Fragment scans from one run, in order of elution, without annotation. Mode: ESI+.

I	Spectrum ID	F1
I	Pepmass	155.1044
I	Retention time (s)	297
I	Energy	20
MZ         rel. int.
80.050     18
92.050     20
108.044    29
110.060    19
136.038    67
153.064    100

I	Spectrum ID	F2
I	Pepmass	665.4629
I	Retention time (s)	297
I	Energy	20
MZ         rel. int.
89.060     100
103.076    47
133.083    57
147.099    32

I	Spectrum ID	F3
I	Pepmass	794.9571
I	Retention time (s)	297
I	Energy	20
MZ         rel. int.
87.081     23
89.060     75
103.077    48
133.085    49
147.099    26
177.111    22
191.127    28
205.145    16
496.342    100
497.343    25

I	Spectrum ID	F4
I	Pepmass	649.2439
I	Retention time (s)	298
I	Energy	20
MZ         rel. int.
89.060     96
133.085    65
299.142    45
301.121    49
325.122    51
649.253    100

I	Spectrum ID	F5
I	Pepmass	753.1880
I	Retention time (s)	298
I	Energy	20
MZ         rel. int.
73.029     15
87.080     24
89.060     100
101.097    19
103.076    44
129.090    16
131.106    18
133.085    49
147.100    40
177.111    27
191.127    30

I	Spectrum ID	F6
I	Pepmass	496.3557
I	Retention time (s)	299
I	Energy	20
MZ         rel. int.
86.097     6
104.108    83
105.112    5
184.072    100
185.075    6
478.330    8
494.327    4

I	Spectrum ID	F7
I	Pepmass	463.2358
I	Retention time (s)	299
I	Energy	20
MZ         rel. int.
257.176    46
268.265    57
414.303    100
443.152    41

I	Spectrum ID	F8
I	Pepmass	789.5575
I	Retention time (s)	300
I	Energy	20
MZ         rel. int.
87.044     18
87.080     20
89.060     100
101.059    17
103.075    43
133.085    68
147.102    27
177.111    20
191.127    28

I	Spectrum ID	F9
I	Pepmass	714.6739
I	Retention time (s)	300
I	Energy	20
MZ         rel. int.
87.081     24
89.060     100
101.060    21
101.097    23
103.076    60
115.112    21
129.089    22
133.085    71
147.100    41
177.110    33
191.125    27
205.141    17

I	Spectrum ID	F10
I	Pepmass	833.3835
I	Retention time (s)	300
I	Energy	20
MZ         rel. int.
87.044     24
87.081     25
89.060     100
103.076    50
129.090    28
133.084    74
147.100    38
177.110    23
191.127    21
301.120    23
496.340    22

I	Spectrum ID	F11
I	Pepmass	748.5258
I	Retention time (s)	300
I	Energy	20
MZ         rel. int.
85.065     20
87.044     24
89.061     100
101.061    19
103.076    55
117.090    18
131.105    19
133.085    70
147.100    51
177.110    41
191.126    27
301.120    29

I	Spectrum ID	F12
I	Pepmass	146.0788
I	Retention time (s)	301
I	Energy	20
MZ         rel. int.
84.081     100
86.060     64

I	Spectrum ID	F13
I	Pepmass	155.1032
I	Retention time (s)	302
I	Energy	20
MZ         rel. int.
92.050     27
95.086     15
108.045    35
110.061    17
126.053    11
136.038    60
153.064    100

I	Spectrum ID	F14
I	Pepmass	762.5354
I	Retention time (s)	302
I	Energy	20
MZ         rel. int.
87.044     27
87.080     31
89.060     100
101.061    23
101.096    19
103.076    61
117.091    16
129.091    22
133.086    91
145.122    17
147.100    45
159.136    17
161.116    24
177.111    28
184.072    39
191.127    25
205.142    19
760.585    27

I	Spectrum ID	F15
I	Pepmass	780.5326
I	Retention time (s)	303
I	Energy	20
MZ         rel. int.
73.029     16
73.065     15
89.060     100
101.097    20
103.076    43
117.091    17
129.091    16
133.085    72
147.100    46
177.112    30
184.072    36
191.127    29
205.142    18

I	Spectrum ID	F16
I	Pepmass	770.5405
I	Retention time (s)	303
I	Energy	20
MZ         rel. int.
87.044     23
87.082     21
89.060     100
101.060    17
101.097    17
103.076    40
117.090    22
131.106    17
133.085    79
145.120    18
147.100    52
177.111    22
191.126    26

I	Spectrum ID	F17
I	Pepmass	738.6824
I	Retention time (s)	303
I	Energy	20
MZ         rel. int.
85.066     15
87.045     26
87.081     22
89.060     100
101.060    18
103.076    46
133.084    75
147.100    56
177.110    31
191.127    25
205.141    15
249.169    15

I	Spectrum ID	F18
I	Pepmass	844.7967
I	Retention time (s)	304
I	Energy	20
MZ         rel. int.
87.081     36
89.060     100
101.059    41
103.076    65
133.084    67
145.120    28
147.099    52
161.115    33
177.111    42
191.126    32
544.340    28

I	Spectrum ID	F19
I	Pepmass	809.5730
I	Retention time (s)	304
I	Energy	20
MZ         rel. int.
73.029     17
87.081     18
89.061     100
101.060    13
103.076    40
115.111    14
117.090    19
131.106    14
133.085    52
145.120    14
147.099    28
177.110    24
184.071    14
191.127    27
205.141    19
301.119    32
496.345    16
807.561    13

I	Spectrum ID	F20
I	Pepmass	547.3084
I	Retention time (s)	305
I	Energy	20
MZ         rel. int.
104.108    25
105.112    4
184.072    33
185.076    5
197.080    12
335.187    4
414.302    100
415.305    28
432.312    32
433.315    7
449.339    9
450.321    3
544.342    24
545.345    35
547.310    7

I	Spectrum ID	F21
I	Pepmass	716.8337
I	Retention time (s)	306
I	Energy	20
MZ         rel. int.
73.028     15
87.044     18
87.080     18
89.060     100
101.060    13
103.076    43
117.090    13
133.085    74
145.122    19
147.100    50
177.110    32
191.125    26
205.143    16

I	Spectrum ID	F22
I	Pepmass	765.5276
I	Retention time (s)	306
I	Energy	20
MZ         rel. int.
73.065     14
87.044     21
87.081     15
89.060     100
101.060    16
101.098    17
103.076    54
117.092    13
129.090    16
133.085    67
145.121    19
147.100    41
159.138    13
177.111    30
191.127    18
205.142    16

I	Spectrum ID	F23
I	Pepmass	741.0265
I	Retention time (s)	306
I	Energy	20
MZ         rel. int.
73.029     11
87.045     11
87.081     13
89.060     100
101.061    15
103.076    34
115.111    12
117.090    16
129.090    14
131.106    16
133.085    56
145.121    18
147.100    21
161.117    13
177.110    22
191.125    18
235.155    13

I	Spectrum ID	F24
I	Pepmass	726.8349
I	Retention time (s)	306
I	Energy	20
MZ         rel. int.
87.044     14
87.080     16
89.060     100
101.060    16
101.096    18
103.077    29
115.111    14
117.090    15
133.084    64
145.122    12
147.100    37
159.137    12
161.117    21
177.111    24
191.126    33
205.142    14
235.153    14

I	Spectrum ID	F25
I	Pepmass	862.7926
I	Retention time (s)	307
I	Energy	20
MZ         rel. int.
87.081     37
89.061     91
103.076    66
133.086    100
147.099    36
159.135    48
177.110    39
191.126    42

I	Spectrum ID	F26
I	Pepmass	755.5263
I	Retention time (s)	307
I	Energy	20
MZ         rel. int.
73.065     12
87.044     13
87.080     12
89.061     100
101.060    14
101.098    13
103.076    47
115.112    14
117.091    12
129.090    14
131.106    13
133.084    68
145.120    14
147.100    38
159.136    15
177.110    18
184.072    38
191.126    21
235.153    12

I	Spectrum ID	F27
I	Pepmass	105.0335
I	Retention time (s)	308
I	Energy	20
MZ         rel. int.
105.046    100

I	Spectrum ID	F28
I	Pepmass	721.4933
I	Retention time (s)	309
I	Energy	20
MZ         rel. int.
87.045     21
87.081     26
89.060     100
101.060    25
101.096    21
103.076    64
133.085    66
145.121    18
147.099    48
177.111    29
191.127    43
235.154    15
271.165    28

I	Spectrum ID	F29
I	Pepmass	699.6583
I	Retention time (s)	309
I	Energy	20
MZ         rel. int.
87.045     24
89.060     100
101.060    16
103.076    51
133.085    80
147.100    39
177.111    31
184.071    22
191.127    27
414.304    21

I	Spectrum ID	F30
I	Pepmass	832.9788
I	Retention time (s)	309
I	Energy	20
MZ         rel. int.
87.081     19
89.060     100
101.059    23
101.096    34
103.076    54
117.090    19
133.085    95
145.120    20
147.100    50
159.136    22
177.110    29
191.126    42
205.141    21

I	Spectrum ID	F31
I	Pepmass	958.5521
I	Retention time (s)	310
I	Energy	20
MZ         rel. int.
414.299    32
415.305    12
432.311    74
433.315    23
450.321    100
451.328    33
463.234    42
464.238    16
496.344    26
958.556    22

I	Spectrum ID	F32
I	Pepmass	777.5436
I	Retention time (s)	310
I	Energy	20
MZ         rel. int.
87.045     20
87.081     32
89.060     100
101.059    19
101.097    14
103.076    45
117.091    15
133.085    68
145.121    12
147.100    30
159.136    18
177.111    28
191.126    24
205.142    11
777.547    15

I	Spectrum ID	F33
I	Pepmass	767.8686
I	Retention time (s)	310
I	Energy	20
MZ         rel. int.
85.065     13
87.044     18
87.080     24
89.060     100
101.061    16
101.096    22
103.076    56
129.091    16
131.106    17
133.085    79
145.121    19
147.100    36
159.137    13
161.115    14
177.112    32
191.126    40
205.143    16
249.169    12
765.539    17
765.705    15
765.729    14
766.337    12

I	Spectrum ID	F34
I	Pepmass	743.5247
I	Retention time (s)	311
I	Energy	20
MZ         rel. int.
73.029     15
73.065     14
87.044     17
87.082     17
89.060     98
101.060    26
101.097    14
103.076    70
115.111    15
117.091    16
129.090    13
133.085    100
145.120    14
147.099    47
159.137    17
177.111    43
191.126    23
235.155    16

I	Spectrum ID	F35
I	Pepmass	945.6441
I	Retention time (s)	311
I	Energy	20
MZ         rel. int.
89.060     3
494.330    5
496.342    100
497.345    27
498.348    5
945.648    3

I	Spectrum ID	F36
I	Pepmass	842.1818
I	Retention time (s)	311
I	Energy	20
MZ         rel. int.
89.060     100
101.060    43
103.076    60
117.091    27
133.085    72
147.101    60
159.135    20
177.112    24
191.127    23

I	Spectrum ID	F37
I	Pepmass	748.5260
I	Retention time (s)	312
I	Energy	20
MZ         rel. int.
73.029     9
87.044     12
87.080     19
89.060     100
101.061    13
101.097    16
103.076    47
115.112    14
117.090    11
129.090    9
133.085    70
145.120    10
147.100    28
159.136    9
177.111    24
191.127    24
205.143    14
299.141    10
301.119    67
302.120    12

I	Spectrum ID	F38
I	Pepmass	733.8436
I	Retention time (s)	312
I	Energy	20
MZ         rel. int.
73.028     11
73.065     13
87.044     18
87.081     14
89.060     100
101.060    19
103.076    45
115.112    11
117.090    18
129.089    12
133.084    78
147.101    33
159.137    12
177.111    28
191.125    30
205.143    27
235.153    11

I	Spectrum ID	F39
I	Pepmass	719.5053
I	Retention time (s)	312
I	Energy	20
MZ         rel. int.
85.066     15
87.044     18
87.081     12
89.060     100
101.060    24
101.097    22
103.076    52
117.090    11
133.085    72
147.100    31
177.111    19
191.127    36
205.142    16
271.165    28
719.507    11

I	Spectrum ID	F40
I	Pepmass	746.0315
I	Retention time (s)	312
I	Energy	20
MZ         rel. int.
73.065     10
87.045     19
87.081     11
89.060     100
101.060    16
101.097    11
103.076    48
117.091    14
133.084    57
134.090    9
145.121    12
147.100    33
159.136    15
161.113    12
177.110    26
191.125    22
205.142    11
235.152    10
301.118    29

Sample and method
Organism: Homo sapiens
Mass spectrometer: Bruker Impact II QqTOF
Sample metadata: method: HILIC; SeQuant ZIC-pHILIC Column; Bruker Impact II QqTOF; material: serum; clinical group: compensated NAFLD-related cirrhosis; chromatography: HILIC; SeQuant ZIC-pHILIC Column
Title: Cirrhosis-related metabolomics study
Repository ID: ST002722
